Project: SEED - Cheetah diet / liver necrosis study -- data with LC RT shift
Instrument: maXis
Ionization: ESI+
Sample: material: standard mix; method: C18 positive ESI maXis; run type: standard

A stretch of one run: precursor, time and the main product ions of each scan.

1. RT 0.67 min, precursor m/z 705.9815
> 582.026 0.052
> 602.020 0.244
> 603.015 0.081
> 644.010 1.000
> 645.012 0.087
> 685.979 0.076
> 705.983 0.405

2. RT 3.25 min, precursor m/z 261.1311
> 140.961 0.082
> 176.982 0.165
> 212.922 0.049
> 261.131 1.000

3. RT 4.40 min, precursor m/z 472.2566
> 177.111 0.046
> 447.232 0.077
> 469.249 0.114
> 469.747 0.109
> 472.255 1.000

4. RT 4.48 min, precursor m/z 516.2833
> 89.061 0.069
> 133.083 0.052
> 258.966 0.045
> 471.153 0.053
> 513.272 0.082
> 513.773 0.058
> 516.282 1.000

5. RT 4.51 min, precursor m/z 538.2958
> 89.061 0.022
> 333.063 0.037
> 385.054 0.063
> 395.025 0.021
> 535.292 0.030
> 535.787 0.059
> 536.294 0.029
> 538.297 1.000

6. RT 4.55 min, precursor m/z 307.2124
> 92.049 0.184
> 108.043 0.466
> 118.996 0.043
> 121.014 0.180
> 122.993 0.057
> 127.049 0.039
> 132.966 0.034
> 137.009 0.234
> 138.010 0.036
> 138.984 0.033
> 139.023 0.035
> 141.054 0.038
> 144.962 0.033
> 153.003 0.185
> 154.003 0.033
> 154.062 0.137
> 155.002 0.036
> 155.022 0.045
> 155.068 0.040
> 156.012 0.251
> 156.077 1.000
> 157.017 0.033
> 171.014 0.095
> 172.010 0.048
> 173.007 0.040
> 173.058 0.094
> 175.004 0.036
> 201.061 0.039
> 218.023 0.102
> 230.081 0.060
> 237.084 0.036
> 243.100 0.046
> 245.102 0.040
> 305.152 0.036

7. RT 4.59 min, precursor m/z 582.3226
> 144.077 0.055
> 177.110 0.028
> 335.010 0.034
> 579.317 0.089
> 579.812 0.029
> 580.320 0.027
> 582.322 1.000

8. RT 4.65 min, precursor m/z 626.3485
> 415.970 0.021
> 416.974 0.020
> 478.997 0.040
> 541.011 0.081
> 559.018 0.020
> 622.031 0.042
> 623.033 1.000
> 623.349 0.028
> 624.035 0.327
> 626.349 0.442

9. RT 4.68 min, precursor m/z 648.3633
> 177.111 0.039
> 645.370 0.054
> 645.853 0.045
> 648.362 1.000

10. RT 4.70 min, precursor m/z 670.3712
> 469.043 0.034
> 667.357 0.031
> 670.375 1.000

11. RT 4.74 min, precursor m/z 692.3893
> 177.113 0.051
> 622.026 0.040
> 689.361 0.043
> 692.390 1.000

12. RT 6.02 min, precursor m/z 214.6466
> 74.930 0.044
> 84.961 0.029
> 100.975 0.042
> 103.007 0.088
> 116.972 0.036
> 129.069 0.046
> 131.930 0.055
> 156.079 0.060
> 184.112 1.000
> 185.114 0.142
> 196.112 0.036
> 212.106 0.721
> 213.110 0.144
